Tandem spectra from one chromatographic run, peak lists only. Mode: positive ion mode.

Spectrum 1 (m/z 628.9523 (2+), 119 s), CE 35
peak	mz	INTENSITY [%]
1	133.0852	100
2	173.4549	12
3	173.4641	43
4	175.0955	10
5	177.1114	48
6	199.1243	9
7	221.1375	24
8	265.1639	9
9	341.3412	13
10	353.2150	8
11	385.3672	8
12	620.9456	8
13	948.7091	7
14	1212.8715	40

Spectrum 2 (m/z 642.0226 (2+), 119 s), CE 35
peak	mz	INTENSITY [%]
1	133.0854	100
2	147.3398	38
3	147.3503	54
4	147.3608	44
5	147.3706	52
6	147.3809	36
7	173.4567	36
8	173.4640	62
9	221.1378	31
10	251.1718	33
11	279.9557	30
12	340.5680	32
13	375.5752	31
14	1185.9651	36

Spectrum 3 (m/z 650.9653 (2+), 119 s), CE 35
peak	mz	INTENSITY [%]
1	117.0906	10
2	133.0853	59
3	155.0799	9
4	173.4618	100
5	177.1113	34
6	192.9167	8
7	225.8463	10
8	227.7402	9
9	250.5740	9
10	371.2264	9
11	586.1198	10
12	597.0334	11
13	1078.1815	11
14	1256.8979	32

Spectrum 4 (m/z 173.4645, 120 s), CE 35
peak	mz	INTENSITY [%]
1	55.1359	23
2	57.3374	26
3	60.7889	24
4	74.1259	29
5	91.8085	21
6	123.6054	21
7	173.4671	100

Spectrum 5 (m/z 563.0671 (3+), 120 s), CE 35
peak	mz	INTENSITY [%]
1	143.0176	6
2	149.0544	6
3	153.7568	6
4	166.6784	6
5	173.4583	100
6	173.4677	21
7	177.1116	21
8	189.9471	7
9	199.1243	10
10	221.1375	11
11	301.2125	8
12	623.1854	7
13	1027.7032	8

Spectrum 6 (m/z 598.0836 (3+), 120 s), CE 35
peak	mz	INTENSITY [%]
1	173.4637	100
2	177.1114	55
3	199.1243	13
4	212.1320	12
5	221.1375	33
6	265.1640	19
7	283.1739	22
8	313.3102	13
9	397.2413	12
10	629.1954	12
11	635.3884	16
12	1106.5758	13
13	1203.5000	12
14	1569.9849	16

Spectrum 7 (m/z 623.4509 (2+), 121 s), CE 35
peak	mz	INTENSITY [%]
1	133.0853	100
2	134.0889	22
3	147.3514	21
4	147.3607	16
5	147.3712	18
6	173.4597	21
7	177.1116	37
8	616.9436	24
9	745.4146	16
10	789.4462	22
11	877.4988	16
12	925.6365	15
13	1013.6898	16
14	1057.7161	15

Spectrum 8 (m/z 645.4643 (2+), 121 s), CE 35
peak	mz	INTENSITY [%]
1	117.0905	19
2	133.0854	100
3	134.0887	35
4	173.4638	55
5	177.1115	51
6	221.1371	19
7	313.3091	18
8	638.9537	24
9	647.4709	31
10	789.4442	19
11	833.4683	20
12	921.5204	21
13	965.5447	16
14	1013.6886	26

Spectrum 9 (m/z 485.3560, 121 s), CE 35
peak	mz	INTENSITY [%]
1	89.0593	100
2	93.9912	30
3	133.0853	42
4	138.9241	30
5	194.9310	33
6	255.2441	35
7	261.9656	31
8	303.1126	32
9	342.2435	27
10	383.7281	31

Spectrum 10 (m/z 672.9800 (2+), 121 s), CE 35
peak	mz	INTENSITY [%]
1	133.0853	100
2	164.8142	15
3	173.4563	78
4	173.4660	70
5	177.1113	45
6	180.1311	13
7	221.1377	23
8	222.0595	13
9	317.1779	13
10	322.9915	15
11	330.0089	13
12	450.6546	13
13	661.7744	15
14	1300.9210	55

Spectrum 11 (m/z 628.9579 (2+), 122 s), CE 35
peak	mz	INTENSITY [%]
1	133.0853	100
2	147.3425	25
3	147.3535	29
4	147.3628	32
5	173.4600	41
6	177.1114	25
7	221.1378	26
8	226.9130	19
9	371.0149	24
10	439.3287	21
11	492.6624	19
12	495.7012	20
13	556.3807	22
14	718.8993	20

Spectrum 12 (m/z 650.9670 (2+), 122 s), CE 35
peak	mz	INTENSITY [%]
1	117.0904	17
2	133.0852	100
3	173.4587	64
4	177.1114	45
5	221.1374	20
6	287.5348	13
7	385.3687	22
8	386.4534	18
9	433.0516	15
10	573.5691	14
11	604.4739	16
12	629.3079	14
13	966.7773	15
14	1212.5865	15

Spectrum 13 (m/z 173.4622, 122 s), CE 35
peak	mz	INTENSITY [%]
1	50.2290	12
2	55.3916	13
3	67.0538	14
4	76.4161	13
5	81.2618	10
6	97.8818	11
7	102.5584	12
8	142.2379	13
9	173.4648	100

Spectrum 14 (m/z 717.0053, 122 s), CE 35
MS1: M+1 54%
peak	mz	INTENSITY [%]
1	85.1014	9
2	87.0443	25
3	89.0599	100
4	97.1012	7
5	117.0912	17
6	131.0703	7
7	133.0863	58
8	175.0966	5
9	177.1127	33
10	221.1391	13
11	309.1916	5
12	547.5018	4
13	679.7637	3
14	696.5983	3

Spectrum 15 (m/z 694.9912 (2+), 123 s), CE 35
peak	mz	INTENSITY [%]
1	133.0853	77
2	164.2361	8
3	173.4624	100
4	177.1115	40
5	221.1372	9
6	262.1131	8
7	274.1370	8
8	294.9357	8
9	307.5018	8
10	617.6486	8
11	815.1241	8
12	855.5099	9
13	1035.8052	9
14	1344.9440	15

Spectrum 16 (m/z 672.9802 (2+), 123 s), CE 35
peak	mz	INTENSITY [%]
1	133.0853	87
2	146.8542	15
3	173.4576	100
4	173.4669	36
5	177.1114	56
6	177.7436	16
7	221.1373	28
8	263.3391	21
9	343.1312	54
10	472.8274	20
11	486.2975	17
12	650.8099	17
13	828.2612	19
14	1300.9329	27

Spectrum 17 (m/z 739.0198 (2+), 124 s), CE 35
peak	mz	INTENSITY [%]
1	131.0697	9
2	133.0853	100
3	173.4558	43
4	173.4655	57
5	175.0956	10
6	177.1113	54
7	199.1241	10
8	221.1373	28
9	227.0886	9
10	333.5738	11
11	341.3406	19
12	1048.6449	13
13	1398.5919	11
14	1432.9886	19

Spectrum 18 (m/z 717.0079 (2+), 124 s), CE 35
peak	mz	INTENSITY [%]
1	131.0696	11
2	133.0853	100
3	173.4588	57
4	175.0957	9
5	177.1114	46
6	221.1374	15
7	265.1631	9
8	341.3400	11
9	353.2160	12
10	385.3689	9
11	1022.9927	9
12	1388.9722	24
13	1389.9702	10
14	1407.0558	9

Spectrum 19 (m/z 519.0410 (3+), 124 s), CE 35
peak	mz	INTENSITY [%]
1	133.0853	100
2	173.4636	23
3	177.1115	66
4	199.1244	26
5	221.1376	45
6	243.1505	23
7	265.1638	20
8	309.1899	12
9	353.2165	12
10	385.3671	14
11	397.2425	13
12	547.3330	13
13	591.3580	12
14	635.3841	13

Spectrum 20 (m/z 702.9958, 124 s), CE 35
peak	mz	INTENSITY [%]
1	85.1014	10
2	87.0442	21
3	89.0598	100
4	125.1270	7
5	133.0863	57
6	143.1275	8
7	177.1127	34
8	221.1276	7
9	221.1390	26
10	335.4013	9
11	341.3432	10
12	363.4072	7
13	533.1553	7
14	549.5462	8

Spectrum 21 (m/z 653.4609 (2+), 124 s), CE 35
peak	mz	INTENSITY [%]
1	117.0901	26
2	133.0852	100
3	134.0886	19
4	173.4556	20
5	173.4648	47
6	177.1111	59
7	211.8424	16
8	221.1376	36
9	229.6510	18
10	547.3408	16
11	785.4902	16
12	850.1362	16
13	911.5670	17
14	1186.7170	17

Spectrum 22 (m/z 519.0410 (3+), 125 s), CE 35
peak	mz	INTENSITY [%]
1	133.0852	49
2	149.2399	8
3	153.1050	8
4	173.4579	100
5	173.4675	29
6	177.1112	12
7	190.1174	10
8	216.1995	11
9	351.3558	11
10	543.5577	12
11	590.9039	10
12	599.3602	11
13	729.5400	11
14	1478.7672	13

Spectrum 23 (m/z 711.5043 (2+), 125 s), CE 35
peak	mz	INTENSITY [%]
1	133.0853	100
2	134.0888	23
3	177.1114	51
4	221.1379	21
5	713.5078	46
6	713.9832	33
7	921.5199	27
8	965.5490	21
9	1009.5728	28
10	1053.6001	23
11	1097.6267	21
12	1145.7654	21
13	1189.7921	22
14	1233.8206	23

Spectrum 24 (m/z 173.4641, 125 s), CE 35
peak	mz	INTENSITY [%]
1	62.0423	83
2	93.8657	100
3	113.9687	82
4	138.9594	92
5	164.1725	88

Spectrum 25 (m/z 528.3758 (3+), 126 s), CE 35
peak	mz	INTENSITY [%]
1	133.0852	100
2	173.4617	67
3	175.0963	8
4	177.1113	45
5	199.1245	12
6	199.6255	7
7	211.8021	7
8	214.4709	8
9	221.1372	26
10	309.1892	7
11	453.5459	7
12	705.5685	8
13	720.1921	8
14	861.2448	7

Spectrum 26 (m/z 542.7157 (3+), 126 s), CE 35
peak	mz	INTENSITY [%]
1	173.4548	33
2	173.4643	100
3	175.0958	15
4	177.1115	91
5	199.1245	31
6	221.1376	46
7	243.1513	18
8	283.1743	14
9	309.1897	17
10	341.3405	17
11	353.2164	17
12	591.3519	14
13	635.3852	15
14	833.7637	14

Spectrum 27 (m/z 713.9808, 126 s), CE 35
peak	mz	INTENSITY [%]
1	85.1014	14
2	87.0442	20
3	89.0599	100
4	90.0633	14
5	97.1015	4
6	117.0909	7
7	133.0864	42
8	134.0897	14
9	177.1127	15
10	178.1161	10
11	193.1357	4
12	221.1387	7
13	313.3109	6
14	377.2169	4

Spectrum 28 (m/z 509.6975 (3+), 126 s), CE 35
peak	mz	INTENSITY [%]
1	133.0854	100
2	155.0984	10
3	173.4644	10
4	177.1116	58
5	199.1246	20
6	221.1377	38
7	221.6393	8
8	243.1506	13
9	265.1640	11
10	309.1902	10
11	313.3094	12
12	353.2166	9
13	357.3362	10
14	547.3332	9

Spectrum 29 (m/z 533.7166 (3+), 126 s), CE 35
peak	mz	INTENSITY [%]
1	133.0853	100
2	134.0887	13
3	155.0983	6
4	173.4621	62
5	177.1115	43
6	178.1153	8
7	199.1248	14
8	221.1377	18
9	243.1506	9
10	265.1636	7
11	269.1523	8
12	591.3620	8
13	792.5666	6
14	948.5712	8

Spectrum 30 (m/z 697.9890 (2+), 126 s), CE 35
peak	mz	INTENSITY [%]
1	126.1949	8
2	133.0853	78
3	135.4509	10
4	173.4594	100
5	177.1116	22
6	221.1382	16
7	231.7464	13
8	247.8164	10
9	354.4792	13
10	369.3067	15
11	697.9869	14
12	775.9761	15
13	778.7361	13
14	930.2729	12

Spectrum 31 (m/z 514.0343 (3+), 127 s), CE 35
peak	mz	INTENSITY [%]
1	133.0853	55
2	173.4624	100
3	177.1114	32
4	199.1240	8
5	217.0528	8
6	218.1380	8
7	393.7786	8
8	394.6284	8
9	459.6198	8
10	491.3147	8
11	504.2186	10
12	525.8290	8
13	904.5446	18
14	1432.0526	9

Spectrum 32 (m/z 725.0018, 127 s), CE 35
peak	mz	INTENSITY [%]
1	89.0599	100
2	133.0862	37
3	304.7820	23
4	384.1029	22
5	480.6726	23
6	636.7379	23

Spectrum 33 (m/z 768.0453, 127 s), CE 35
peak	mz	INTENSITY [%]
1	89.0593	86
2	133.0853	100
3	149.8630	33
4	151.8320	33
5	167.9006	31
6	187.9361	32
7	207.2625	38
8	317.2369	36
9	350.0169	38
10	423.2477	41
11	574.2191	39
12	618.2343	41
13	646.0544	61
14	648.6224	37

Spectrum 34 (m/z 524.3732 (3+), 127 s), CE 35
peak	mz	INTENSITY [%]
1	133.0853	100
2	134.0887	19
3	155.0985	8
4	173.4601	36
5	177.1114	57
6	178.1147	15
7	199.1246	14
8	221.1374	28
9	221.6393	7
10	222.1401	10
11	265.1632	8
12	309.1897	9
13	313.3091	10
14	327.2005	8

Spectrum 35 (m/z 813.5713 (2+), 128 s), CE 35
peak	mz	INTENSITY [%]
1	173.4591	74
2	177.1113	64
3	178.1154	24
4	221.1373	24
5	815.5746	100
6	816.0594	87
7	816.6381	37
8	1097.6309	26
9	1217.8296	24
10	1260.9178	23
11	1305.8743	33
12	1393.9282	27
13	1437.9691	23
14	1586.0283	31

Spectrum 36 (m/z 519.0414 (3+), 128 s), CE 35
peak	mz	INTENSITY [%]
1	133.0853	100
2	148.4753	13
3	173.4552	36
4	173.4646	86
5	177.1114	64
6	177.4422	14
7	199.1247	21
8	221.1375	39
9	243.1508	13
10	256.5938	13
11	557.4453	14
12	697.7115	14
13	931.0689	15
14	1474.4326	18

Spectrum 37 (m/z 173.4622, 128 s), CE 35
peak	mz	INTENSITY [%]
1	50.9633	75
2	67.0539	100
3	86.9046	71
4	91.0539	75
5	131.0858	79
6	132.1586	74

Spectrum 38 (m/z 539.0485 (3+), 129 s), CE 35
peak	mz	INTENSITY [%]
1	134.0887	34
2	155.0985	20
3	177.1115	100
4	178.1151	17
5	199.1246	23
6	199.6264	18
7	221.1378	67
8	221.6395	24
9	222.1406	16
10	243.1510	22
11	265.1641	13
12	313.3095	18
13	314.3130	15
14	340.3208	20

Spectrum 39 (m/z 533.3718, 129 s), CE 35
peak	mz	INTENSITY [%]
1	73.0281	28
2	76.9986	29
3	89.0593	100
4	114.8779	29
5	118.1521	35
6	133.0856	56
7	156.8850	31
8	182.8828	29
9	307.8405	42
10	424.9263	33
11	459.1543	39

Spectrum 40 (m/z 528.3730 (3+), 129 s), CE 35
peak	mz	INTENSITY [%]
1	133.0853	100
2	173.4627	61
3	177.1114	37
4	199.1238	14
5	221.1376	16
6	321.3063	12
7	384.2357	13
8	388.4904	12
9	389.2972	13
10	414.8390	12
11	801.6168	15
12	861.6603	15
13	1025.1576	13
14	1495.1328	15

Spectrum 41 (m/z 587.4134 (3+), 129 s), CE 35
peak	mz	INTENSITY [%]
1	173.4603	100
2	177.1115	42
3	203.6757	10
4	205.4968	9
5	221.1374	30
6	251.6650	11
7	259.1255	10
8	290.6953	11
9	338.6218	10
10	363.6192	10
11	416.1232	11
12	479.3844	10
13	533.2358	11
14	627.8434	10

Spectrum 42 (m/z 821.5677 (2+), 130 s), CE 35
peak	mz	INTENSITY [%]
1	173.4568	100
2	173.4663	76
3	177.1115	42
4	228.3715	21
5	242.7573	20
6	250.6084	20
7	384.1079	19
8	416.6640	23
9	607.0256	25
10	610.1052	20
11	785.1221	26
12	928.9788	24
13	1024.2793	26
14	1470.7872	24

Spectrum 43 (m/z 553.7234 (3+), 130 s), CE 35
peak	mz	INTENSITY [%]
1	146.0932	14
2	173.4600	66
3	177.1114	100
4	178.1147	23
5	199.1246	18
6	199.6262	19
7	221.1376	44
8	221.6391	25
9	222.1404	12
10	229.6510	13
11	309.1895	17
12	313.3092	21
13	353.2163	13
14	357.3358	14

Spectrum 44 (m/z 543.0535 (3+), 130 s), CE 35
peak	mz	INTENSITY [%]
1	147.3456	42
2	147.3556	72
3	147.3648	48
4	147.3733	45
5	173.4630	62
6	177.1116	100
7	179.2934	37
8	199.1235	39
9	221.1378	94
10	391.8806	36
11	455.3524	40
12	484.2590	45
13	1085.1179	44
14	1385.1079	54

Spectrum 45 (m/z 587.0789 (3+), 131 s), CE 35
peak	mz	INTENSITY [%]
1	173.4591	100
2	173.4683	20
3	177.1114	36
4	221.1377	25
5	242.5757	10
6	265.1640	11
7	345.7330	12
8	353.2157	12
9	361.0492	11
10	398.7456	11
11	828.5153	11
12	932.2722	11
13	932.3770	11
14	1221.8605	13

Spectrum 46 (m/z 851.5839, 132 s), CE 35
peak	mz	INTENSITY [%]
1	89.0593	49
2	106.8631	35
3	133.0855	94
4	155.1013	43
5	179.1146	55
6	350.3465	54
7	351.2270	57
8	353.2289	100
9	578.5190	93
10	601.0323	58
11	655.0104	56
12	817.3878	57
13	822.7092	53
14	844.1521	57

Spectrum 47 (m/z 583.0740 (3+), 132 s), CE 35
peak	mz	INTENSITY [%]
1	155.0982	11
2	173.4602	48
3	175.0957	14
4	177.1115	100
5	178.1147	22
6	199.1245	21
7	221.1376	53
8	221.6395	19
9	229.6506	13
10	265.1634	13
11	283.1737	15
12	313.3094	18
13	353.2160	12
14	357.3360	11

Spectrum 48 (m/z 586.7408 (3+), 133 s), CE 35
peak	mz	INTENSITY [%]
1	144.9219	11
2	163.1659	12
3	173.4621	100
4	177.1114	57
5	200.2789	14
6	208.7447	12
7	216.3572	12
8	236.4645	13
9	271.2397	16
10	298.8924	14
11	720.0809	15
12	959.3350	17
13	994.2527	17
14	1064.2821	15

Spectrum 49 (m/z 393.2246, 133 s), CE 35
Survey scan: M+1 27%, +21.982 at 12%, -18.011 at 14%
peak	mz	INTENSITY [%]
1	109.0577	2
2	178.0132	2
3	236.7811	2
4	353.8795	2
5	375.2120	3
6	393.2243	100

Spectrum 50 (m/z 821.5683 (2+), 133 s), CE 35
peak	mz	INTENSITY [%]
1	173.4568	71
2	173.4662	45
3	177.1115	100
4	221.1378	63
5	243.1505	24
6	309.1898	29
7	313.3093	39
8	357.3353	33
9	397.2429	27
10	813.5565	63
11	814.0606	41
12	823.0734	30
13	1274.8966	30
14	1317.9236	24

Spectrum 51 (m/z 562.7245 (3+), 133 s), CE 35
peak	mz	INTENSITY [%]
1	141.7708	10
2	173.4541	25
3	173.4635	100
4	177.1117	42
5	236.6131	10
6	243.1499	15
7	300.3373	11
8	366.0473	10
9	387.1402	11
10	513.0140	12
11	711.7325	11
12	751.6845	11
13	752.9576	15
14	934.4204	13

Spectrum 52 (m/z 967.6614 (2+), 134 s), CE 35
peak	mz	INTENSITY [%]
1	173.4576	45
2	173.4669	16
3	175.0959	8
4	177.1115	33
5	199.1246	8
6	221.1373	20
7	341.3405	12
8	385.3679	12
9	959.1452	20
10	967.6599	100
11	1388.9702	10
12	1521.0524	10
13	1609.0892	11
14	1653.1184	8

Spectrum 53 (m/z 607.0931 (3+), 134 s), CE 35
peak	mz	INTENSITY [%]
1	146.4904	50
2	158.7396	47
3	173.4592	100
4	300.2716	54
5	317.9802	49
6	344.8166	54
7	750.7899	58
8	1049.7527	58
9	1220.8571	61
10	1357.8936	63

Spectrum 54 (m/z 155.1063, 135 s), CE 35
peak	mz	INTENSITY [%]
1	67.0539	100
2	70.0648	55
3	121.1627	26
4	142.1199	24

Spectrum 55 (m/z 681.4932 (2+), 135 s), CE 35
peak	mz	INTENSITY [%]
1	133.0852	16
2	166.7031	12
3	168.1440	12
4	173.4578	100
5	173.4670	29
6	210.1257	12
7	350.6418	15
8	353.2273	20
9	395.6239	15
10	457.0650	15
11	588.4577	15
12	851.5553	15
13	1128.8210	17
14	1205.8530	15

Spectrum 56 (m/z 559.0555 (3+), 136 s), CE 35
peak	mz	INTENSITY [%]
1	147.3503	59
2	147.3594	75
3	147.3874	44
4	173.4606	65
5	177.1114	100
6	221.1372	73
7	232.6880	42
8	355.5844	43
9	435.2673	43
10	457.2317	43
11	583.0100	42
12	634.5417	41
13	936.3989	44
14	1478.5963	44

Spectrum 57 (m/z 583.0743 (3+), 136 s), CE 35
peak	mz	INTENSITY [%]
1	152.4500	17
2	154.8894	15
3	173.4573	84
4	177.1114	100
5	196.6793	16
6	199.1240	19
7	221.1373	73
8	264.7738	17
9	313.3078	23
10	367.5739	19
11	520.5831	18
12	774.2617	22
13	809.7629	20
14	1365.4987	21

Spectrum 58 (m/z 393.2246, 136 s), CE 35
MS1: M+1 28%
peak	mz	INTENSITY [%]
1	64.9357	4
2	83.8942	5
3	116.8780	4
4	119.9735	5
5	137.8623	4
6	165.1412	4
7	314.1134	4
8	357.3370	4
9	393.2236	100

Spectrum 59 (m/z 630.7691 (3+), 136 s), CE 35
peak	mz	INTENSITY [%]
1	156.3090	41
2	173.4622	100
3	212.7290	52
4	221.1374	73
5	297.5958	46
6	325.4796	44
7	383.4628	43
8	394.0469	47
9	404.1703	56
10	559.7979	59
11	1592.2998	53

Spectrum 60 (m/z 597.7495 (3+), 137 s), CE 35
peak	mz	INTENSITY [%]
1	147.3480	21
2	147.3569	24
3	147.3651	21
4	147.3741	27
5	173.4594	33
6	177.1115	100
7	199.1243	36
8	221.1379	52
9	221.6390	29
10	222.1401	28
11	408.9894	19
12	462.3126	19
13	1081.6465	19
14	1219.8439	20

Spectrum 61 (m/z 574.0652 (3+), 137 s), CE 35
peak	mz	INTENSITY [%]
1	140.7909	17
2	144.5817	16
3	173.4626	100
4	177.1113	72
5	199.1373	21
6	221.1379	39
7	232.1481	18
8	244.7572	20
9	257.9201	17
10	260.3950	19
11	321.1568	22
12	382.4242	19
13	524.1307	24
14	604.1959	22

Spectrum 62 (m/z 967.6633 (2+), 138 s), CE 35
peak	mz	INTENSITY [%]
1	173.4545	24
2	173.4645	67
3	177.1113	67
4	199.1244	15
5	221.1375	29
6	265.1637	15
7	341.3406	24
8	353.2161	14
9	385.3666	16
10	959.1461	16
11	959.6510	23
12	967.6592	100
13	1522.0483	15
14	1654.1239	13

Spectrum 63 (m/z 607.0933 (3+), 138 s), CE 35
peak	mz	INTENSITY [%]
1	173.4619	73
2	177.1114	100
3	199.1248	46
4	221.1376	100
5	289.4413	31
6	315.3241	31
7	341.3387	30
8	428.0949	34
9	719.3466	32
10	787.6920	41
11	928.5117	34
12	1024.8767	33
13	1036.0776	35
14	1596.7629	36

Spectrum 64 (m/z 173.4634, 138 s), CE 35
peak	mz	INTENSITY [%]
1	52.9477	51
2	69.9635	61
3	69.9657	51
4	76.3709	52
5	173.4637	100

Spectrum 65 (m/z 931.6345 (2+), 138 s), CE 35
peak	mz	INTENSITY [%]
1	173.4568	13
2	173.4663	8
3	177.1113	32
4	199.1245	11
5	221.1374	20
6	309.1899	7
7	313.3091	12
8	357.3357	11
9	923.1197	14
10	931.6313	100
11	1316.9156	8
12	1448.9969	7
13	1493.0275	7
14	1581.0736	8

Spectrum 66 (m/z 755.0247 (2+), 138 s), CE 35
peak	mz	INTENSITY [%]
1	133.0854	100
2	147.3430	21
3	147.3525	26
4	147.3618	29
5	147.3713	20
6	173.4638	28
7	177.1115	61
8	221.1373	26
9	326.6768	20
10	368.7950	20
11	385.2066	21
12	699.3247	25
13	755.0237	95
14	1075.2306	25

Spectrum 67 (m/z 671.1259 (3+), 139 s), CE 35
peak	mz	INTENSITY [%]
1	173.4631	100
2	177.1116	80
3	218.7679	13
4	221.1376	45
5	287.4727	13
6	309.1917	14
7	313.3091	18
8	575.6054	14
9	744.9611	13
10	1065.9254	14
11	1084.1270	14
12	1202.0670	15
13	1654.9025	15
14	1916.4280	21

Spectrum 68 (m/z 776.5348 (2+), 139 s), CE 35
peak	mz	INTENSITY [%]
1	133.0852	58
2	173.4634	34
3	177.1115	33
4	282.0887	16
5	355.0697	40
6	371.1015	18
7	371.2805	16
8	495.2623	17
9	607.3934	22
10	663.4506	16
11	776.5338	100
12	918.5522	17
13	982.0074	16
14	1168.1442	20

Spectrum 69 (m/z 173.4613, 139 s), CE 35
peak	mz	INTENSITY [%]
1	111.9675	100
2	122.9697	93
3	132.0371	90
4	168.0173	92

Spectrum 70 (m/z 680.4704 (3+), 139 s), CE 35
peak	mz	INTENSITY [%]
1	173.4615	34
2	177.1114	100
3	221.1373	68
4	243.1508	25
5	265.1636	25
6	341.3407	45
7	552.3298	27
8	664.4561	57
9	672.9793	40
10	681.9944	51
11	740.4634	26
12	872.5380	23
13	917.5706	22
14	1124.8224	30

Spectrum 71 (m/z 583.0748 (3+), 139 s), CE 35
peak	mz	INTENSITY [%]
1	173.4607	82
2	177.1113	100
3	187.6270	19
4	199.1244	34
5	221.1374	60
6	229.6516	22
7	234.2533	20
8	243.1501	19
9	397.2428	27
10	585.9028	19
11	795.7034	22
12	1099.5442	25
13	1250.8907	20
14	1304.1167	20

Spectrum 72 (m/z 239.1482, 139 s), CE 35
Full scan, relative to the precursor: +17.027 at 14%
peak	mz	INTENSITY [%]
1	73.0282	49
2	139.9805	39
3	142.0858	100
4	194.1338	53
5	194.1531	63

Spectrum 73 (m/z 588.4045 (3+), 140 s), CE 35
peak	mz	INTENSITY [%]
1	147.3341	65
2	147.3426	57
3	147.3510	69
4	147.3596	90
5	147.3687	75
6	155.0986	54
7	173.4591	98
8	177.1112	100
9	221.1377	76
10	243.9990	48
11	285.2787	65
12	439.8340	58
13	493.1693	52
14	1033.8707	56

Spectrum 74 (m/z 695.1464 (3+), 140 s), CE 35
peak	mz	INTENSITY [%]
1	173.4548	33
2	173.4644	100
3	175.0961	18
4	177.1115	64
5	199.1245	17
6	221.1378	36
7	243.1499	13
8	243.6528	14
9	311.2942	14
10	341.3409	14
11	679.4092	66
12	1005.6241	14
13	1089.0355	15
14	1152.8652	14

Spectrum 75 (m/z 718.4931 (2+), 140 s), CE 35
peak	mz	INTENSITY [%]
1	133.0853	58
2	147.3413	49
3	147.3504	48
4	147.3600	55
5	147.3701	41
6	173.4608	63
7	248.0763	33
8	251.1493	33
9	329.3723	36
10	341.3371	34
11	364.0327	32
12	701.8856	35
13	709.9749	53
14	718.4948	100

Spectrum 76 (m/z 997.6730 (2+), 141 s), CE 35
peak	mz	INTENSITY [%]
1	159.8187	7
2	160.7302	7
3	173.4558	13
4	173.4649	29
5	177.1112	19
6	199.1242	6
7	221.1384	12
8	270.3247	6
9	313.3080	10
10	357.3362	9
11	503.4966	9
12	997.6824	100

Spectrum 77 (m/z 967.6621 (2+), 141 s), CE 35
peak	mz	INTENSITY [%]
1	173.4611	17
2	177.1113	43
3	221.1376	16
4	256.0908	8
5	309.1899	13
6	341.3401	17
7	353.2172	9
8	385.3653	10
9	432.7542	9
10	726.3661	8
11	757.3157	8
12	967.6595	100
13	1246.8461	8
14	1916.3143	9

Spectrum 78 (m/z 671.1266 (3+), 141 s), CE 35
peak	mz	INTENSITY [%]
1	173.4613	62
2	177.1115	100
3	178.1148	27
4	199.1249	26
5	221.1376	64
6	229.6510	17
7	251.6639	19
8	265.1634	18
9	313.3094	23
10	357.3350	25
11	845.5461	16
12	888.1068	23
13	910.6241	17
14	1365.0657	15

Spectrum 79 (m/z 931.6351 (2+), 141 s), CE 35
peak	mz	INTENSITY [%]
1	161.1164	18
2	173.4583	21
3	175.0959	17
4	177.1113	96
5	221.1374	40
6	313.3090	28
7	353.2163	17
8	357.3351	29
9	923.1228	20
10	923.6193	31
11	931.6315	100
12	1361.9489	15
13	1494.0175	16
14	1538.0521	17

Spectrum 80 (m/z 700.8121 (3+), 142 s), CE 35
peak	mz	INTENSITY [%]
1	173.4597	34
2	177.1115	100
3	199.1247	26
4	199.6267	23
5	221.1371	39
6	251.6640	21
7	313.3108	21
8	357.3379	26
9	384.1347	22
10	683.5292	70
11	1464.4613	23
12	1755.1830	31
13	1916.5521	43
14	1944.1334	24

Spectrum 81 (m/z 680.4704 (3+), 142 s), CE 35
peak	mz	INTENSITY [%]
1	173.4599	100
2	177.1115	45
3	199.1244	12
4	221.1377	33
5	226.6132	8
6	243.1497	11
7	320.3982	7
8	341.3409	12
9	353.2136	7
10	597.9922	8
11	1072.4581	8
12	1091.4589	8
13	1454.5948	8
14	1839.2461	8

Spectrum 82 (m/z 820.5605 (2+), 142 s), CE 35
peak	mz	INTENSITY [%]
1	146.6382	33
2	150.6259	32
3	173.4564	71
4	178.7982	34
5	184.8945	34
6	204.1213	37
7	205.7036	35
8	206.0047	39
9	233.2873	40
10	236.8417	35
11	278.2990	39
12	591.3835	42
13	820.5640	100
14	836.0552	46

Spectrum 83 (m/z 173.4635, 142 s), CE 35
peak	mz	INTENSITY [%]
1	53.0134	42
2	57.9628	38
3	58.0649	39
4	59.0046	43
5	70.0648	100
6	128.0700	73

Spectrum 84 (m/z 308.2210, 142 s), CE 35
peak	mz	INTENSITY [%]
1	60.9723	80
2	70.0988	100
3	75.0244	85
4	101.1198	88
5	136.1807	81
6	181.1243	86
7	198.9698	92
8	304.9126	91

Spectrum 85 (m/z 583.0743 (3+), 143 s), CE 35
peak	mz	INTENSITY [%]
1	173.4581	100
2	177.1115	66
3	199.1239	38
4	221.6383	25
5	240.8758	27
6	246.2385	25
7	264.2362	26
8	418.2124	30
9	507.1516	26
10	541.8467	27
11	636.9476	32
12	1090.5579	30
13	1490.8898	27
14	1525.8403	31

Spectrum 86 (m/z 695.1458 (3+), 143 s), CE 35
peak	mz	INTENSITY [%]
1	173.4576	100
2	173.4669	36
3	177.1113	27
4	198.6441	11
5	235.2176	12
6	257.6728	11
7	265.1624	13
8	309.7013	11
9	341.1064	12
10	829.9903	12
11	848.5756	12
12	946.6640	11
13	1062.1449	12
14	1152.0465	12

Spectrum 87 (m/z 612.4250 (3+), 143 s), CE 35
peak	mz	INTENSITY [%]
1	173.4612	53
2	177.1116	100
3	178.3142	23
4	183.4990	22
5	221.0392	21
6	221.1375	67
7	225.8952	21
8	265.1629	39
9	266.0222	26
10	297.7801	25
11	309.1901	33
12	336.1367	25
13	357.2008	25
14	1003.3488	28

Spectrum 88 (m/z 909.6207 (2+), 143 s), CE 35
peak	mz	INTENSITY [%]
1	147.3427	58
2	147.3511	69
3	147.3606	100
4	147.3693	83
5	147.3774	68
6	173.4640	97
7	177.1113	58
8	221.1376	54
9	402.0484	49
10	506.1795	49
11	640.0942	58
12	825.6827	51
13	938.8273	67
14	1776.5398	58

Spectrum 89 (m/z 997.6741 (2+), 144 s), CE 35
peak	mz	INTENSITY [%]
1	173.4463	9
2	173.4553	43
3	173.4663	48
4	177.1113	54
5	199.1246	14
6	221.1376	22
7	265.1645	10
8	313.3092	18
9	357.3358	16
10	989.6540	18
11	997.6730	100
12	1577.9553	9
13	1626.1053	10
14	1714.1218	9

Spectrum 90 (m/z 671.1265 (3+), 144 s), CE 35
peak	mz	INTENSITY [%]
1	173.4551	42
2	173.4647	100
3	177.1114	69
4	199.1244	15
5	221.1375	38
6	229.6509	14
7	265.1633	13
8	309.1890	15
9	353.2167	12
10	397.2428	11
11	671.1269	14
12	960.5922	14
13	1241.4022	9
14	1747.0380	10

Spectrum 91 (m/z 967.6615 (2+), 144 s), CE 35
peak	mz	INTENSITY [%]
1	173.4553	66
2	173.4653	100
3	177.1112	16
4	198.4442	9
5	282.5614	9
6	296.4877	10
7	539.4581	10
8	578.2182	12
9	889.9144	12
10	967.6603	38
11	1048.3555	13
12	1112.9325	15
13	1446.7507	15
14	1730.4595	11

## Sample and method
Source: Homo sapiens
Mass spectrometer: Obitrap ID-X Tribrid
Sample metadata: clinical group: deceased body donor; time: 2-10 days (fresh, pre-placement); material: tibial bone; method: HILIC, positive ESI, metabolomics; decomposition stage: Fresh
Study: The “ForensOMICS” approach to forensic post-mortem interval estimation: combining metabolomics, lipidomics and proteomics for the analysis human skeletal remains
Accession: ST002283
